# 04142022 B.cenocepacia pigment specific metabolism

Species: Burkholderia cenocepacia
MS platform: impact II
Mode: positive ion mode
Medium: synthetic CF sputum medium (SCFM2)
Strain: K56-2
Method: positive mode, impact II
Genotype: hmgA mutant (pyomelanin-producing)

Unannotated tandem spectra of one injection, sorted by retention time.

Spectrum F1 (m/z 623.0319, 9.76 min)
Mass	relative abundance
125.9923	12
269.9375	18
289.9420	14
331.9547	32
351.9593	17
393.9714	40
413.9774	20
415.9719	24
455.9877	29
475.9943	33
477.9896	45
540.0063	82
558.0173	28
623.0311	100

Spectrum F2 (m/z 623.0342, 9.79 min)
Mass	relative abundance
269.9370	11
289.9438	17
331.9553	27
333.9502	11
351.9603	18
393.9699	37
413.9772	20
415.9724	17
455.9874	20
475.9934	26
477.9891	42
540.0074	72
558.0172	28
623.0319	100

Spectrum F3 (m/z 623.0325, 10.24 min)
Mass	relative abundance
289.9453	19
290.9274	12
331.9540	23
351.9591	18
373.9671	10
393.9709	49
413.9769	32
415.9727	21
455.9872	33
475.9934	31
477.9898	47
540.0068	81
558.0161	38
623.0319	100

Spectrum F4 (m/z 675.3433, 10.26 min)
Mass	relative abundance
119.0854	12
135.0807	4
183.0918	2
261.1386	100
262.1418	20
415.2117	6
437.1938	3

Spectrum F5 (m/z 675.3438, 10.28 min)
Mass	relative abundance
119.0854	13
135.0806	5
183.0920	2
261.1385	100
262.1421	19
415.2106	7

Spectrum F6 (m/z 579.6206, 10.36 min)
Mass	relative abundance
76.0753	80
166.0318	100
167.0279	48
168.0283	9
184.0433	60
185.0404	17
297.0131	9
542.0852	44
542.5868	26
543.0858	18
570.6129	30
571.1142	17
571.6132	10
579.6190	40

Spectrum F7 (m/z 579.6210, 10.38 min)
Mass	relative abundance
76.0754	72
150.0016	11
166.0322	100
167.0286	45
168.0293	10
184.0434	59
185.0397	16
542.0862	35
542.5874	18
543.0848	20
554.6027	9
570.6146	17
571.1140	12
579.6187	24

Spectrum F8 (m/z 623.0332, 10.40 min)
Mass	relative abundance
269.9364	11
289.9431	14
331.9547	20
351.9597	12
393.9722	32
413.9776	19
415.9721	22
455.9886	24
475.9951	29
477.9895	42
540.0054	72
541.0116	11
558.0142	25
623.0314	100

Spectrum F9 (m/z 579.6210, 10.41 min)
Mass	relative abundance
76.0755	64
150.0011	8
166.0322	100
167.0275	42
168.0287	8
184.0439	49
185.0410	13
379.0332	9
542.0836	29
542.5854	17
543.0818	14
570.6144	17
571.1153	11
579.6171	23

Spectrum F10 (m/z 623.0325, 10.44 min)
Mass	relative abundance
269.9373	9
289.9447	10
331.9532	16
351.9612	14
393.9701	34
413.9761	17
415.9741	19
455.9870	17
475.9936	24
477.9886	32
540.0059	69
541.0078	12
558.0158	26
623.0314	100

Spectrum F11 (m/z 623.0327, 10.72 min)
Mass	relative abundance
125.9913	11
289.9442	16
291.9377	13
331.9533	24
351.9603	16
393.9709	33
413.9764	30
415.9713	17
455.9884	28
475.9944	27
477.9909	38
540.0060	75
558.0157	30
623.0320	100

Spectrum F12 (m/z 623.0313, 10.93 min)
Mass	relative abundance
267.9423	11
289.9426	17
331.9538	25
351.9598	11
393.9701	28
413.9772	25
415.9729	19
455.9861	33
457.9817	11
475.9948	26
477.9906	39
540.0051	59
558.0161	26
623.0329	100

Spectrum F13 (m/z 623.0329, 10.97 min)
Mass	relative abundance
125.9912	13
289.9444	22
331.9534	24
351.9602	19
393.9710	42
413.9750	23
415.9738	21
455.9862	28
475.9939	36
477.9898	42
540.0046	87
541.0107	14
558.0153	28
623.0318	100

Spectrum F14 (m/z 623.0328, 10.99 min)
Mass	relative abundance
269.9362	12
289.9423	13
331.9533	30
351.9623	17
353.9555	12
393.9700	39
413.9762	25
415.9730	20
455.9854	30
475.9933	30
477.9885	43
540.0057	96
558.0155	31
623.0313	100

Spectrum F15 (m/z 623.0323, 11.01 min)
Mass	relative abundance
125.9917	10
289.9435	14
331.9528	20
351.9591	16
393.9715	39
413.9785	20
415.9728	20
455.9875	22
475.9936	22
477.9903	34
540.0061	65
541.0098	10
558.0163	26
623.0320	100

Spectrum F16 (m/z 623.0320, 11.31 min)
Mass	relative abundance
125.9914	13
289.9440	15
331.9537	26
351.9597	22
353.9548	11
393.9715	40
413.9770	24
415.9738	15
455.9887	24
475.9937	28
477.9895	33
540.0066	79
558.0173	32
623.0320	100

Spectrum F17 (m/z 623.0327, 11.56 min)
Mass	relative abundance
125.9911	15
289.9428	18
331.9548	25
351.9586	19
353.9570	13
393.9706	37
413.9761	31
415.9730	21
455.9878	27
475.9929	27
477.9896	47
540.0076	80
558.0171	28
623.0327	100

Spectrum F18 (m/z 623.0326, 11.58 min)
Mass	relative abundance
269.9369	14
289.9432	15
290.9273	14
331.9532	23
351.9595	17
393.9722	40
413.9758	26
415.9713	19
455.9879	23
475.9939	32
477.9889	34
540.0063	75
558.0170	24
623.0317	100

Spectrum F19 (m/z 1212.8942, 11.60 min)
Mass	relative abundance
1208.6410	6
1208.8958	20
1209.1511	29
1209.3999	30
1209.6509	12
1209.8992	9
1210.1584	6
1212.8911	100

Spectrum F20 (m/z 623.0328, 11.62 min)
Mass	relative abundance
269.9356	13
289.9445	20
331.9546	35
351.9626	18
393.9716	45
413.9761	30
415.9727	20
455.9854	25
475.9928	32
477.9892	43
540.0068	85
541.0097	13
558.0158	25
623.0308	100

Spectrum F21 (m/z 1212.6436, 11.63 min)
Mass	relative abundance
1208.3932	5
1208.6487	16
1208.9016	46
1209.1516	47
1209.4015	32
1209.6466	24
1209.9001	10
1210.1553	8
1212.6405	100

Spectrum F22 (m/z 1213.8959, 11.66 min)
Mass	relative abundance
1212.1373	34
1212.3925	100
1213.8936	54

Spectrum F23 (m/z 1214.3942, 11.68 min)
Mass	relative abundance
1212.1399	25
1212.3906	69
1212.6432	99
1212.8927	100
1214.3966	35

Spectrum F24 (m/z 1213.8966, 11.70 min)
Mass	relative abundance
1212.1445	35
1212.3901	100
1213.8970	54

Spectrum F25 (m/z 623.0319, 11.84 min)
Mass	relative abundance
125.9919	11
269.9363	11
289.9443	17
331.9536	25
351.9608	12
393.9707	32
413.9768	17
415.9726	22
455.9877	21
475.9940	18
477.9881	39
540.0062	70
558.0161	25
623.0302	100

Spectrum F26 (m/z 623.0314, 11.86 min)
Mass	relative abundance
125.9917	11
269.9367	13
289.9427	15
331.9531	23
351.9603	17
393.9716	37
413.9775	24
415.9738	16
455.9856	22
475.9938	23
477.9890	37
540.0065	69
558.0156	22
623.0315	100

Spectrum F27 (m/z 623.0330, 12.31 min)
Mass	relative abundance
269.9360	16
289.9425	16
331.9540	20
351.9592	16
393.9703	39
413.9771	26
415.9720	17
455.9859	24
457.9830	13
475.9955	32
477.9883	34
540.0060	78
558.0178	29
623.0316	100

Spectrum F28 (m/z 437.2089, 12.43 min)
Mass	relative abundance
149.0228	13
195.0130	22
204.0169	11
204.9800	18
217.0537	14
222.9916	12
235.0640	13
261.0438	23
279.0545	20
279.1070	12
297.0647	22
298.1318	28
307.1385	53
437.2075	100

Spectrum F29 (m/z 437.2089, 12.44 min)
Mass	relative abundance
177.0027	11
195.0131	24
204.0169	14
204.9801	15
217.0530	10
222.9903	11
235.0636	16
261.0428	32
279.0536	23
279.1064	17
297.0652	24
298.1326	29
307.1375	59
437.2077	100

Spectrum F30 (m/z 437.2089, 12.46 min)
Mass	relative abundance
149.0242	11
186.0061	12
195.0125	22
204.9800	19
217.0540	14
222.9919	14
235.0650	13
261.0427	34
279.0536	27
279.1062	18
297.0646	23
298.1321	30
307.1371	52
437.2079	100

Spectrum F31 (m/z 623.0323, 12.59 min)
Mass	relative abundance
269.9364	15
289.9423	19
290.9283	14
331.9528	30
351.9589	21
393.9709	39
413.9768	18
415.9734	22
455.9858	26
475.9920	25
477.9892	35
540.0060	70
558.0157	26
623.0316	100

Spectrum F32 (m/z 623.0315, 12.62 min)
Mass	relative abundance
269.9371	18
289.9434	20
331.9536	31
345.2408	17
351.9597	26
393.9706	39
413.9781	24
415.9706	26
455.9881	32
475.9936	35
477.9908	51
540.0058	86
558.0171	23
623.0312	100

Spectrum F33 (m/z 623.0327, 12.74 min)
Mass	relative abundance
125.9927	11
289.9447	18
331.9531	24
351.9605	26
393.9713	36
413.9779	22
415.9717	22
455.9885	21
475.9945	26
477.9898	45
540.0062	76
541.0097	12
558.0179	29
623.0323	100

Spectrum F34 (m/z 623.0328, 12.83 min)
Mass	relative abundance
290.9269	11
331.9550	21
333.9486	10
351.9576	12
393.9719	29
413.9779	18
415.9705	16
455.9875	26
475.9922	32
477.9898	32
540.0055	72
541.0118	11
558.0160	25
623.0300	100

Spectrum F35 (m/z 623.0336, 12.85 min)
Mass	relative abundance
125.9911	11
289.9443	14
291.9408	11
331.9543	23
351.9594	13
393.9712	33
413.9767	20
415.9732	17
455.9875	24
475.9921	25
477.9907	38
540.0050	69
558.0178	27
623.0302	100

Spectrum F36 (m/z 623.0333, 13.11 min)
Mass	relative abundance
269.9380	15
289.9445	18
331.9532	24
351.9608	20
393.9707	52
413.9780	26
415.9714	21
455.9888	32
457.9849	15
475.9937	38
477.9883	43
540.0072	80
558.0173	35
623.0316	100

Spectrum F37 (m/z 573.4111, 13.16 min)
Mass	relative abundance
123.0665	5
291.1445	100
292.1480	13
513.3793	46
514.3826	13

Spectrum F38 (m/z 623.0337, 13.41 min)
Mass	relative abundance
125.9913	12
269.9367	15
289.9446	16
331.9547	20
351.9602	13
393.9703	37
413.9777	21
415.9713	19
455.9882	31
475.9957	30
477.9890	38
540.0068	79
558.0157	28
623.0330	100

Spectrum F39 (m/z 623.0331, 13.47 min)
Mass	relative abundance
125.9912	14
289.9437	19
331.9534	25
351.9595	22
373.9645	14
393.9699	38
413.9767	36
415.9693	20
455.9872	32
475.9927	30
477.9879	38
540.0061	88
558.0177	26
623.0330	100

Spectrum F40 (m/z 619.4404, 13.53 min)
Mass	relative abundance
301.1419	7
351.9603	4
393.9699	7
475.9918	4
477.9892	7
540.0048	10
619.4373	100

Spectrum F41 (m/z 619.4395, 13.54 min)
Mass	relative abundance
301.1419	11
393.9724	6
415.9706	3
455.9871	4
475.9953	5
477.9900	6
540.0063	10
619.4380	100

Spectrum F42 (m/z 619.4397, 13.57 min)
Mass	relative abundance
301.1415	9
393.9722	5
455.9873	5
475.9903	4
477.9893	4
540.0057	8
619.4384	100

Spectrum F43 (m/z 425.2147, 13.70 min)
Mass	relative abundance
365.1943	4
425.2136	100

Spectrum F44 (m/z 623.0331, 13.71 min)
Mass	relative abundance
125.9906	16
269.9360	13
289.9423	20
331.9541	24
351.9590	18
393.9702	39
413.9761	24
415.9741	18
455.9878	24
475.9948	32
477.9894	44
540.0062	67
558.0193	32
623.0305	100

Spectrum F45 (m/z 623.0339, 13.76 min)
Mass	relative abundance
269.9357	11
289.9418	15
291.9380	12
331.9556	24
351.9601	14
393.9700	40
413.9763	22
415.9710	16
455.9874	23
475.9940	26
477.9895	39
540.0042	72
558.0175	24
623.0322	100

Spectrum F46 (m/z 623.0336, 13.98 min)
Mass	relative abundance
125.9918	10
269.9393	10
290.9288	10
331.9549	20
351.9596	16
393.9717	34
413.9794	23
415.9726	17
455.9883	22
475.9964	28
477.9917	29
540.0059	70
558.0190	23
623.0312	100

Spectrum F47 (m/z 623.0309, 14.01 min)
Mass	relative abundance
125.9922	11
289.9437	11
290.9280	10
331.9567	20
351.9595	15
393.9700	30
413.9755	20
415.9743	18
455.9863	24
475.9933	24
477.9898	26
540.0060	68
558.0164	23
623.0330	100

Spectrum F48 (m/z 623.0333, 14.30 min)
Mass	relative abundance
269.9366	14
289.9447	13
291.9388	15
331.9532	22
351.9588	22
393.9712	36
413.9760	27
415.9704	17
455.9888	23
475.9920	29
477.9890	46
540.0048	72
558.0151	30
623.0311	100

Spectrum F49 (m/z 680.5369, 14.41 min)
Mass	relative abundance
112.0275	6
231.1431	20
350.2582	23
350.7605	10
353.2664	100
354.2705	24
515.3964	24
515.8972	14
516.3996	4

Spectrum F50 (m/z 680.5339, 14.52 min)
Mass	relative abundance
231.1433	4
350.2577	19
350.7601	8
351.2608	2
353.2661	100
354.2698	22
515.3958	12
515.8972	7
516.3992	3

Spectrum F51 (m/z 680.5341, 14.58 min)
Mass	relative abundance
231.1430	4
350.2579	20
350.7595	8
351.2624	2
353.2660	100
354.2693	21
515.3958	11
515.8978	7
516.3994	2

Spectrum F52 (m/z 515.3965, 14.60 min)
Mass	relative abundance
95.0859	6
112.0282	30
121.0335	7
131.0019	12
223.0484	22
231.1436	40
295.1948	13
313.2044	12
331.2154	7
350.2575	100
350.7593	33
351.2589	9
387.2417	18
515.3941	44

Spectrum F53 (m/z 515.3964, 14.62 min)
Mass	relative abundance
85.1006	5
112.0280	43
131.0013	15
223.0497	26
231.1427	41
295.1948	11
313.2056	12
313.2707	6
331.2150	8
350.2577	100
350.7587	43
351.2583	11
387.2418	12
515.3952	48

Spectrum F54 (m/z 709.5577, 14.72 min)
Mass	relative abundance
353.2661	100
354.2692	20
379.2818	76
380.2855	17

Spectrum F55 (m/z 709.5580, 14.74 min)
Mass	relative abundance
353.2660	100
354.2693	20
355.2744	2
379.2812	76
380.2852	16

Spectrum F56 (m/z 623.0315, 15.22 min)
Mass	relative abundance
125.9913	13
289.9429	16
290.9281	15
331.9546	17
351.9585	14
393.9723	30
413.9780	26
415.9718	16
455.9874	27
475.9930	27
477.9906	30
540.0054	74
558.0178	24
623.0335	100

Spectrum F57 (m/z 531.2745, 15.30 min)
Mass	relative abundance
119.0854	100
120.0887	11
133.0645	12
263.1289	5
531.2745	7

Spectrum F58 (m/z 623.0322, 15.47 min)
Mass	relative abundance
125.9920	14
289.9434	15
291.9368	15
331.9545	23
351.9594	23
393.9717	44
413.9783	32
415.9739	24
455.9869	27
475.9919	29
477.9910	48
540.0071	85
558.0171	31
623.0312	100

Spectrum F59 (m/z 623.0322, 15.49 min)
Mass	relative abundance
125.9913	12
289.9435	18
329.9556	10
331.9550	22
351.9588	15
393.9707	32
413.9767	21
415.9738	16
455.9864	20
475.9926	29
477.9896	36
540.0072	71
558.0156	28
623.0316	100

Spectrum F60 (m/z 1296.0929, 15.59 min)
Mass	relative abundance
659.2870	100
659.7888	4
660.2897	33
661.2930	6
977.4332	17
977.9350	18
978.4377	10
978.9409	4
1296.0845	31

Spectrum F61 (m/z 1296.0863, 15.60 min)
Mass	relative abundance
659.2872	100
659.7861	3
660.2908	36
661.2947	7
977.4340	14
977.9366	17
978.4375	9
978.9366	4
1296.0839	29

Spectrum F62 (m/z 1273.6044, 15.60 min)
Mass	relative abundance
525.1830	2
581.2430	40
582.2458	12
583.2484	2
637.3046	100
638.3086	35
639.3114	7
1273.6007	65

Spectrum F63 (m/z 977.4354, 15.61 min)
Mass	relative abundance
659.2861	100
660.2901	34
661.2953	7
974.4232	2
974.9238	5
975.4347	5
977.4329	79

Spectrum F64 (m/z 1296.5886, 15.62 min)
Mass	relative abundance
659.2872	100
659.7870	3
660.2903	35
661.2929	6
977.4353	15
977.9369	16
978.4401	8
978.9407	4
1296.5889	42

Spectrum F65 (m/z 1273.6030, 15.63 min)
Mass	relative abundance
525.1815	3
581.2424	44
582.2470	12
583.2499	2
637.3044	100
638.3081	34
639.3116	6
1273.6001	59

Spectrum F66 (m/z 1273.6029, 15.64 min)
Mass	relative abundance
581.2429	14
582.2468	5
637.3056	100
638.3087	34
639.3114	7
1273.6027	44

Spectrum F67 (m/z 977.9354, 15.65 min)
Mass	relative abundance
659.2862	100
660.2894	34
661.2941	7
977.9350	79

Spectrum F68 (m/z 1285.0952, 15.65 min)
Mass	relative abundance
581.2418	11
637.3049	100
638.3079	38
639.3115	7
659.2858	86
660.2896	26
661.2913	7
966.4428	14
966.9418	17
967.4440	10
1273.5972	46
1274.6018	34
1275.6069	13
1285.0906	23

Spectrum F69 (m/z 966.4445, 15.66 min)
Mass	relative abundance
525.1763	4
581.2427	36
582.2473	10
637.3056	100
638.3091	36
639.3146	7
659.2861	90
660.2911	34
661.2927	8
966.4430	90

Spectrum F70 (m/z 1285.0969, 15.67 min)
Mass	relative abundance
581.2411	8
637.3045	100
638.3080	34
639.3129	8
659.2864	80
660.2896	29
661.2936	7
966.4435	15
966.9452	15
967.4431	8
1273.6007	52
1274.6053	32
1275.6064	15
1285.0908	24

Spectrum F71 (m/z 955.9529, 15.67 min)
Mass	relative abundance
525.1799	2
581.2426	30
582.2460	8
637.3045	100
638.3082	38
639.3113	8

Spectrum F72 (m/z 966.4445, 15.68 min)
Mass	relative abundance
581.2420	34
582.2437	10
637.3044	100
638.3063	36
639.3106	7
659.2857	81
660.2890	32
661.2938	6
966.4410	75

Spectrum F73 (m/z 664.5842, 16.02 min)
Mass	relative abundance
306.2762	23
307.2786	3
381.2969	100
382.3015	23

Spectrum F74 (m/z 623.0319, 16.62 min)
Mass	relative abundance
269.9368	15
289.9430	17
331.9537	23
351.9600	19
393.9707	38
413.9776	20
415.9748	18
455.9865	26
475.9962	32
477.9919	44
540.0067	74
541.0099	12
558.0146	25
623.0305	100

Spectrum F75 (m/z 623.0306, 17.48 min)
Mass	relative abundance
289.9450	7
312.3261	100
313.3293	21
331.9532	6
393.9703	11
413.9758	7
455.9894	10
475.9917	7
477.9897	13
540.0048	19
558.0155	11
623.0300	33

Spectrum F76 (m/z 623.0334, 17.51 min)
Mass	relative abundance
312.3259	100
313.3293	17
331.9515	6
393.9714	8
413.9769	5
455.9850	5
475.9915	7
477.9871	12
540.0042	18
558.0142	8
623.0310	30

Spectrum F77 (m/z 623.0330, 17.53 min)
Mass	relative abundance
289.9452	5
312.3266	100
313.3292	18
331.9521	6
393.9701	8
413.9764	6
415.9716	6
475.9953	6
477.9907	11
540.0063	18
558.0145	8
623.0310	22

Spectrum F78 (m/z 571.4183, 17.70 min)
Mass	relative abundance
287.1492	5
569.3168	20
571.4185	100

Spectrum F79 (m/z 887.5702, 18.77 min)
Mass	relative abundance
887.5688	100
887.6752	5

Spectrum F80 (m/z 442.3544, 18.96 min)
Mass	relative abundance
86.0961	4
91.0543	100
92.0574	8
350.2911	11
442.3531	82

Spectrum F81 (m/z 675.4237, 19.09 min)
Mass	relative abundance
200.9533	4
327.2261	5
675.4226	100

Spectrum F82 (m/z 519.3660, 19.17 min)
Mass	relative abundance
237.1087	6
519.3652	100

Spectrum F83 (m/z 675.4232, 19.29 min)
Mass	relative abundance
119.0847	1
200.9524	1
673.4476	2
675.4210	100

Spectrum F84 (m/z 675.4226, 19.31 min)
Mass	relative abundance
200.9509	2
673.4464	2
673.4957	2
675.4208	100

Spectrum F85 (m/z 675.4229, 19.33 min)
Mass	relative abundance
200.9519	5
673.1193	4
673.4512	7
675.4217	100

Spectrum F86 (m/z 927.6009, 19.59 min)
Mass	relative abundance
645.3458	5
927.6000	100

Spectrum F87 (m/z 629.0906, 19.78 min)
Mass	relative abundance
627.3167	6
629.0916	100

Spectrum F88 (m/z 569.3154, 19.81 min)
Mass	relative abundance
153.0923	4
158.9638	4
299.2570	5
327.2883	5
569.3151	100

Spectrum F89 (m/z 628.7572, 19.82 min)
Mass	relative abundance
627.3209	5
627.9033	5
628.7573	90
629.0917	100

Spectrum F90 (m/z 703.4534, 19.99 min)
Mass	relative abundance
226.9497	3
703.4525	100

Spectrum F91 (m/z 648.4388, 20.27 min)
Mass	relative abundance
647.4330	6
647.7675	5
648.1051	84
648.4393	100
648.7741	61
